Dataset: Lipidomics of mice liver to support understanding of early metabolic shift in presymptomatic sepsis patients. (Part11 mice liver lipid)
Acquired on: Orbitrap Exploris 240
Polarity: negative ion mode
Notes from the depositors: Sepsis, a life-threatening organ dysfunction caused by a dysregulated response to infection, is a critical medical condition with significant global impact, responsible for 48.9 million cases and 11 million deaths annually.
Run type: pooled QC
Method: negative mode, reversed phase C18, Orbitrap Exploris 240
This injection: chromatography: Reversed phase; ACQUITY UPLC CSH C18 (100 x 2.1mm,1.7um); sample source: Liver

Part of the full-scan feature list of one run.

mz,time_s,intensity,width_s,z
812.581,518,2.9e5,11,1
1023.092,518,2.6e5,15,1
288.936,518,2.6e5,45,-
304.914,520,8.5e5,71,-
832.511,520,2.1e5,14,1
1026.075,520,2.7e5,11,1
372.901,520,2.0e5,46,-
1125.209,520,1.6e5,9,-
937.181,520,1.6e5,9,1
1007.145,521,7.4e5,10,1
878.591,521,3.0e5,10,-
801.127,521,2.7e5,11,1
1126.209,521,1.9e5,9,1
752.523,521,1.8e5,10,1
310.931,522,2.0e5,44,-
843.167,522,2.3e5,15,1
869.165,524,4.5e5,10,1
833.189,524,2.2e5,11,1
892.175,524,1.8e5,12,-
242.943,524,4.2e5,48,-
816.576,527,1.5e6,11,1
440.889,528,2.6e5,43,-
884.563,528,1.9e5,11,1
838.596,529,3.0e5,13,1
221.842,530,2.7e5,42,-
205.840,530,1.9e5,39,-
887.566,531,2.7e5,10,1
1257.998,532,1.7e5,10,1
378.918,533,1.9e5,31,-
1248.103,533,5.5e5,9,1
929.133,534,2.1e5,9,1
1123.103,534,1.9e5,9,1
1148.125,534,1.8e5,9,1
852.471,534,1.7e5,7,1
790.499,535,2.5e5,9,1
1268.026,535,1.6e5,8,-
1122.105,535,1.6e5,8,-
854.591,535,6.4e5,10,1
1247.103,535,5.2e5,10,-
893.154,535,3.7e5,8,1
1199.121,535,2.8e5,8,1
803.104,535,2.1e5,8,1
842.591,535,1.6e5,16,-
1089.126,536,1.5e6,12,1
1131.133,536,3.9e5,9,1
996.083,537,5.7e5,13,1
1013.088,538,5.9e5,11,1
995.077,538,5.1e5,11,-
775.597,539,5.2e5,10,1
203.087,539,2.7e5,10,-
931.557,539,2.4e5,10,-
962.553,539,2.3e5,10,1
981.171,539,2.1e5,11,-
998.524,539,2.0e5,10,-
1031.157,539,1.9e5,10,1
974.201,539,1.7e5,12,1
1082.554,539,1.6e5,12,-
1008.549,540,1.2e6,11,1
864.164,540,3.4e5,8,-
936.550,540,3.0e5,11,1
895.582,540,2.8e5,12,1
1144.525,540,2.6e5,12,1
1138.507,540,2.4e5,10,1
1206.495,540,1.7e5,12,1
1042.083,540,1.6e5,7,1
202.079,541,1.0e6,12,1
947.180,541,8.4e5,12,1
868.562,541,7.9e5,10,1
1076.537,541,6.4e5,12,1
891.197,541,5.9e5,8,-
1014.566,541,5.8e5,12,1
981.114,541,3.3e5,8,1
491.359,541,1.7e5,13,-
977.171,541,1.0e6,11,-
979.170,541,8.2e5,10,1
461.116,541,7.1e5,8,1
655.068,541,5.3e5,8,1
745.116,541,4.6e5,7,1
933.204,541,3.9e5,10,1
954.229,541,2.4e5,14,-
992.571,541,2.3e5,10,1
983.268,541,2.0e5,8,1
984.115,541,1.8e5,8,1
1075.166,541,1.8e5,12,-
1030.538,541,1.6e5,10,-
943.184,542,1.6e6,10,1
865.161,542,3.0e5,8,1
507.121,542,3.0e5,9,1
235.926,542,2.5e5,5,-
1050.152,542,2.1e5,8,1
1083.564,542,2.0e5,9,-
225.897,542,1.8e5,5,-
229.874,542,1.6e5,34,-
1006.123,543,1.5e6,4,1
970.203,543,7.2e5,11,1
889.197,543,6.9e5,8,1
998.087,543,5.9e5,11,1
863.163,543,4.7e5,8,-
249.978,543,3.2e5,5,-
892.194,543,3.2e5,8,1
595.099,543,2.7e5,9,1
215.868,543,2.2e5,4,-
936.113,543,2.1e5,10,1
239.949,543,2.0e5,5,-
966.190,543,1.7e5,12,-
978.172,543,8.1e5,12,-
801.127,543,4.2e5,9,1
930.554,543,4.0e5,12,-
667.141,543,3.8e5,8,1
790.539,543,3.0e5,10,1
207.976,543,2.7e5,35,-
983.115,543,2.6e5,8,-
936.203,543,2.5e5,9,-
935.113,543,2.2e5,9,-
967.183,543,1.9e5,18,-
1140.155,543,1.7e5,12,1
752.523,544,1.5e6,10,1
953.122,544,1.3e6,10,1
1071.168,544,4.6e5,13,1
820.511,545,1.6e5,8,1
493.242,545,8.5e5,42,-
748.528,545,8.3e5,14,1
1044.176,546,1.6e5,11,1
766.539,547,7.4e5,11,1
904.607,547,4.3e5,11,1
1113.135,547,1.7e5,12,1
976.505,547,1.6e5,11,1
846.547,548,5.0e5,10,1
908.517,548,2.4e5,11,1
228.960,549,2.2e5,72,-
1037.120,553,2.7e5,9,-
219.845,556,4.1e5,16,-
221.842,556,2.9e5,16,-
1042.121,556,1.9e5,21,1
252.997,558,2.2e5,46,-
204.974,559,1.9e5,70,-
790.539,560,3.4e5,9,1
854.591,560,4.6e5,11,1
341.049,560,4.2e5,72,-
494.245,560,2.4e5,40,-
210.950,561,1.6e6,74,-
299.002,561,6.7e5,45,-
698.512,562,1.7e5,11,-
1199.121,562,2.2e5,9,1
930.520,562,1.9e5,7,-
346.018,563,3.9e5,38,-
877.214,563,3.7e5,9,1
864.533,564,1.8e5,14,-
1003.524,564,5.2e5,14,-
797.549,564,2.0e5,13,-
952.509,564,1.8e5,11,-
804.655,565,1.9e5,12,-
1132.134,565,1.7e5,10,-
980.135,566,7.8e5,9,1
990.167,566,7.5e5,9,1
995.077,566,3.7e5,8,-
1010.123,566,2.8e5,14,-
655.068,566,5.8e5,12,-
888.537,566,3.3e5,13,1
919.559,566,1.9e5,12,-
1101.251,566,1.9e5,7,-
794.547,567,1.1e6,13,1
924.510,567,2.7e5,14,1
956.523,567,2.4e5,12,-
992.495,567,2.0e5,17,-
1004.527,567,1.9e5,14,1
891.250,567,1.6e5,9,1
1002.521,568,1.0e6,14,-
940.550,568,9.6e5,14,1
856.538,568,6.1e5,14,1
862.534,568,4.9e5,13,1
745.115,568,4.8e5,10,-
1064.491,568,3.7e5,12,-
821.565,568,3.7e5,14,1
1070.508,568,3.7e5,16,1
657.067,568,2.7e5,11,-
966.550,568,1.8e5,12,-
728.523,568,4.8e5,11,1
203.087,568,3.9e5,13,-
918.555,568,2.9e5,13,-
889.251,568,2.6e5,8,-
976.265,568,2.6e5,8,1
889.197,569,1.1e6,12,-
933.215,569,9.0e5,11,1
746.117,569,3.9e5,9,-
203.074,569,2.0e5,13,-
1005.220,569,2.0e5,10,1
201.071,569,1.8e5,11,-
1015.088,569,1.7e5,10,-
1004.219,569,1.7e5,7,-
1018.495,569,1.7e5,14,1
202.079,570,1.4e6,25,-
656.069,570,4.3e5,11,-
940.490,570,1.6e5,13,-
890.198,570,1.1e6,11,1
875.145,570,9.1e5,14,-
984.133,570,3.1e5,12,-
975.264,570,3.0e5,10,-
1132.478,570,2.6e5,16,-
863.163,571,8.0e5,11,1
